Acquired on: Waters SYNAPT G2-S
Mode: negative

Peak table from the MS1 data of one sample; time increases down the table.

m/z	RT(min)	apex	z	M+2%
718.380	9.96	1.9e3	-	-
762.403	9.96	1.7e3	-	-
650.354	10.03	5.4e3	1	-
793.395	10.03	4.9e3	1	-
748.463	10.03	3.8e3	-	-
439.266	10.03	2.9e3	-	-
706.378	10.03	2.7e3	-	-
849.422	10.03	2.6e3	-	-
779.381	10.03	2.1e3	-	-
668.366	10.03	1.8e3	-	-
748.390	10.03	1.5e3	-	-
701.372	10.03	1.2e3	-	-
509.321	10.09	4.4e3	-	-
638.355	10.09	4.2e3	-	-
720.394	10.09	4.0e3	-	-
477.299	10.09	3.8e3	-	-
660.373	10.09	2.7e3	-	-
664.370	10.09	2.7e3	-	-
658.358	10.09	2.6e3	-	-
744.390	10.09	1.7e3	-	-
742.377	10.09	1.7e3	-	-
590.334	10.09	1.5e3	-	-
776.383	10.09	1.4e3	-	-
598.326	10.15	5.5e3	-	-
668.311	10.15	2.8e3	-	-
676.370	10.15	1.8e3	-	-
721.347	10.15	1.5e3	-	-
764.385	10.15	1.3e3	-	-
818.433	10.23	5.6e3	-	-
528.300	10.23	4.6e3	-	-
435.245	10.23	4.2e3	-	-
847.411	10.23	3.8e3	-	-
749.373	10.23	2.9e3	1	-
646.360	10.23	1.5e3	-	-
774.404	10.23	1.5e3	-	-
417.235	10.29	4.4e3	-	-
700.368	10.29	4.4e3	-	-
672.374	10.29	3.2e3	-	-
344.227	10.29	2.3e3	-	-
746.409	10.29	1.5e3	-	-
801.422	10.29	1.4e3	-	-
831.495	10.29	1.4e3	-	-
788.494	10.36	5.8e3	-	-
831.641	10.36	5.7e3	1	-
804.558	10.36	5.4e3	-	-
319.225	10.36	5.0e3	-	-
797.637	10.36	5.0e3	1	-
849.529	10.36	4.0e3	-	-
546.271	10.36	3.3e3	-	-
621.356	10.36	3.2e3	1	-
847.515	10.36	3.2e3	-	-
848.516	10.36	3.2e3	-	-
799.650	10.36	2.9e3	-	-
771.623	10.36	2.9e3	-	-
740.394	10.36	2.6e3	-	-
772.569	10.36	2.5e3	-	-
789.521	10.36	2.2e3	-	-
831.574	10.36	2.2e3	-	-
781.471	10.36	1.9e3	-	-
816.438	10.36	1.8e3	-	-
828.485	10.36	1.6e3	-	-
779.489	10.36	1.4e3	-	-
160.935	10.36	1.3e3	-	-
703.478	10.36	1.3e3	-	-
789.479	10.36	1.3e3	-	-
756.465	10.36	1.1e3	-	-
499.297	10.42	4.7e3	-	-
594.331	10.42	4.1e3	-	-
842.459	10.42	3.8e3	1	-
839.512	10.42	3.3e3	1	-
774.478	10.42	2.6e3	-	-
505.293	10.42	2.4e3	-	-
807.489	10.42	1.9e3	-	-
636.338	10.42	1.5e3	-	-
834.454	10.42	1.5e3	-	-
669.481	10.42	1.4e3	-	-
804.494	10.42	1.3e3	-	-
843.540	10.42	1.3e3	-	-
730.416	10.42	1.0e3	-	-
667.243	10.49	4.7e3	-	-
807.409	10.49	4.4e3	-	-
833.440	10.49	3.7e3	-	-
722.447	10.49	3.5e3	-	-
595.315	10.49	3.2e3	-	-
832.499	10.49	2.7e3	-	-
815.471	10.49	2.6e3	1	-
762.342	10.49	2.2e3	-	-
760.427	10.49	2.1e3	-	-
737.507	10.49	1.6e3	-	-
623.440	10.49	1.2e3	-	-
833.412	10.55	5.4e3	-	-
620.345	10.55	4.1e3	-	-
817.416	10.55	3.9e3	1	-
699.302	10.55	3.9e3	-	-
826.554	10.55	3.3e3	-	-
693.256	10.55	3.0e3	-	-
820.488	10.55	2.7e3	-	-
345.240	10.55	2.6e3	-	-
662.427	10.55	2.5e3	-	-
795.486	10.55	2.4e3	-	-
832.490	10.55	2.4e3	-	-
819.394	10.55	2.4e3	-	-
716.473	10.55	2.2e3	-	-
583.187	10.55	2.0e3	-	-
790.416	10.55	1.8e3	-	-
837.432	10.55	1.7e3	-	-
802.458	10.55	1.3e3	-	-
728.398	10.55	1.2e3	-	-
844.479	10.61	3.6e3	-	-
681.257	10.61	2.9e3	-	-
824.454	10.61	2.6e3	1	-
814.503	10.61	2.0e3	-	-
830.498	10.61	1.9e3	-	-
802.508	10.61	1.8e3	-	-
832.516	10.61	1.7e3	-	-
471.259	10.69	5.3e3	1	-
808.497	10.69	5.2e3	-	-
844.454	10.69	2.4e3	-	-
819.507	10.69	2.1e3	-	-
793.486	10.69	1.6e3	-	-
774.424	10.69	1.4e3	-	-
719.496	10.75	5.7e3	-	-
677.262	10.75	4.2e3	1	-
433.325	10.75	1.8e3	-	-
816.451	10.75	1.8e3	-	-
847.473	10.75	1.8e3	-	-
833.430	10.82	5.0e3	-	-
634.360	10.82	3.3e3	1	-
652.371	10.82	2.8e3	-	-
794.473	10.82	1.8e3	-	-
816.425	10.82	1.1e3	-	-
651.247	10.88	4.3e3	-	-
826.509	10.88	2.2e3	1	-
578.339	10.96	4.7e3	-	-
473.309	10.96	4.6e3	-	-
323.255	10.96	3.3e3	-	-
841.413	10.96	2.6e3	-	-
443.166	10.96	1.1e3	-	-
840.432	11.02	5.2e3	-	-
841.421	11.02	5.0e3	-	-
633.386	11.02	2.8e3	-	-
845.410	11.02	2.7e3	1	-
845.467	11.02	2.4e3	-	-
808.396	11.02	2.3e3	-	-
829.412	11.02	2.0e3	-	-
801.420	11.02	1.9e3	-	-
820.447	11.02	1.9e3	-	-
777.385	11.02	1.8e3	-	-
771.492	11.02	1.6e3	-	-
815.400	11.02	1.3e3	-	-
800.490	11.08	5.2e3	-	-
756.501	11.08	5.0e3	-	-
801.497	11.08	4.3e3	1	-
799.530	11.08	3.4e3	-	-
618.464	11.08	3.3e3	-	-
821.493	11.08	3.2e3	1	-
763.524	11.08	3.2e3	-	-
784.496	11.08	3.1e3	-	-
637.352	11.08	3.1e3	-	-
606.369	11.08	3.0e3	-	-
830.572	11.08	3.0e3	-	-
617.392	11.08	3.0e3	-	-
792.472	11.08	2.8e3	-	-
793.380	11.08	2.7e3	-	-
595.350	11.08	2.7e3	-	-
828.474	11.08	2.5e3	1	-
802.470	11.08	2.5e3	-	-
770.552	11.08	2.4e3	-	-
846.501	11.08	2.1e3	-	-
730.559	11.08	1.9e3	-	-
493.327	11.08	1.9e3	-	-
690.497	11.08	1.9e3	-	-
235.099	11.08	1.9e3	-	-
701.354	11.08	1.8e3	-	-
829.536	11.08	1.8e3	-	-
805.484	11.08	1.7e3	1	-
653.359	11.08	1.7e3	-	-
705.453	11.08	1.7e3	-	-
744.505	11.08	1.6e3	-	-
589.436	11.08	1.6e3	-	-
804.487	11.08	1.6e3	-	-
820.394	11.08	1.5e3	-	-
294.179	11.08	1.5e3	-	-
702.493	11.08	1.5e3	-	-
789.404	11.08	1.3e3	-	-
768.466	11.08	1.3e3	-	-
636.339	11.08	1.2e3	-	-
773.570	11.08	1.2e3	-	-
772.624	11.08	9.8e2	-	-
675.475	11.15	2.8e3	-	-
778.485	11.15	2.7e3	-	-
834.415	11.15	2.6e3	-	-
842.496	11.15	2.2e3	-	-
805.562	11.15	1.7e3	-	-
800.437	11.15	1.2e3	-	-
782.542	11.21	4.5e3	1	-
842.416	11.21	4.3e3	1	-
826.465	11.21	3.1e3	1	-
772.496	11.21	3.0e3	-	-
359.258	11.21	2.3e3	-	-
